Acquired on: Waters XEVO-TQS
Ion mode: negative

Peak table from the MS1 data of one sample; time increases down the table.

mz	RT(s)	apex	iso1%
266.897	692	3.5e6	-
281.109	692	3.3e6	-
281.237	692	2.8e6	-
340.645	692	2.7e6	-
179.575	692	2.5e6	-
280.917	692	2.5e6	-
451.902	692	2.4e6	-
576.340	692	2.3e6	-
297.690	692	2.2e6	-
209.664	692	1.9e6	-
451.454	694	4.2e6	-
479.299	694	4.2e6	-
256.590	694	3.6e6	-
280.981	694	2.8e6	-
266.769	694	2.5e6	-
266.577	694	2.0e6	-
341.157	697	3.6e6	-
340.709	697	3.3e6	-
284.758	697	3.2e6	-
313.182	697	2.4e6	-
353.064	697	1.9e6	-
252.749	697	1.6e6	-
296.922	699	1.0e7	-
340.005	699	4.4e6	-
180.087	699	3.8e6	-
313.310	699	2.6e6	-
268.882	699	2.5e6	-
180.215	699	2.5e6	-
299.226	699	2.2e6	-
452.350	699	1.5e6	-
281.301	702	4.3e6	-
576.148	702	2.5e6	-
77.009	702	2.0e6	-
312.670	702	1.8e6	-
576.532	702	1.7e6	-
325.665	705	8.8e6	-
449.597	705	3.7e6	-
241.034	705	2.9e6	-
147.115	705	2.5e6	-
266.961	705	2.3e6	-
